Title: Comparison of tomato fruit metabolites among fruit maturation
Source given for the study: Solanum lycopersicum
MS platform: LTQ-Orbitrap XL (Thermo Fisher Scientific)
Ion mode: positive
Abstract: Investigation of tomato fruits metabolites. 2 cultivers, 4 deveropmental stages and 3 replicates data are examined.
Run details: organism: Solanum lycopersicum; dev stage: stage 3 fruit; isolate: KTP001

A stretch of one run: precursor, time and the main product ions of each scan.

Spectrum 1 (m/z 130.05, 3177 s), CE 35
83.82 <271>
101.93 <9>
111.91 <7>
129.86 <1000>

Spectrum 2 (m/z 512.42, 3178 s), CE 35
327.08 <1000>
494.94 <653>

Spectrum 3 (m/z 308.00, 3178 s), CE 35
174.92 <21>
201.88 <117>
207.99 <39>
208.96 <37>
243.92 <455>
245.01 <67>
265.90 <377>
279.92 <797>
280.95 <23>
290.07 <59>
291.06 <17>
307.93 <1000>

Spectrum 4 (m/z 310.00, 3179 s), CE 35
113.88 <19>
201.85 <31>
203.86 <83>
208.00 <23>
208.95 <23>
209.89 <18>
239.84 <17>
243.96 <140>
244.90 <24>
245.92 <309>
247.09 <42>
267.85 <342>
281.96 <827>
292.00 <162>
309.86 <1000>

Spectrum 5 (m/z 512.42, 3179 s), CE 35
327.09 <1000>
494.41 <76>
495.06 <624>

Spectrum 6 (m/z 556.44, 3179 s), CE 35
177.01 <23>
371.13 <1000>
538.47 <45>
539.08 <299>

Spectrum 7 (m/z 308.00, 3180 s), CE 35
174.85 <27>
201.82 <136>
207.99 <29>
209.02 <43>
243.90 <458>
244.89 <72>
265.77 <372>
279.94 <867>
280.96 <20>
289.96 <93>
307.90 <1000>

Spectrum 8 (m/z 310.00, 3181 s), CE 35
113.88 <21>
201.92 <35>
203.96 <72>
209.01 <25>
243.91 <139>
244.85 <19>
245.98 <315>
246.97 <34>
267.85 <374>
281.89 <958>
291.95 <139>
309.91 <1000>

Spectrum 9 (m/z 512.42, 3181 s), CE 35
327.08 <1000>
494.96 <686>

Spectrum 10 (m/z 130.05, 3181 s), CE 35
83.83 <259>
101.90 <6>
111.89 <8>
129.83 <1000>

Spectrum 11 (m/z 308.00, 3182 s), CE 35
175.02 <22>
201.92 <120>
208.01 <35>
209.00 <40>
243.91 <473>
244.95 <70>
265.80 <398>
279.86 <848>
281.02 <29>
290.06 <69>
290.94 <18>
307.96 <1000>

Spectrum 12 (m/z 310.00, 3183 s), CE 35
176.80 <20>
201.89 <34>
203.90 <67>
208.06 <25>
209.01 <25>
210.05 <20>
224.82 <19>
243.85 <149>
245.25 <40>
245.96 <302>
246.89 <39>
267.86 <349>
281.89 <880>
291.97 <130>
309.90 <1000>
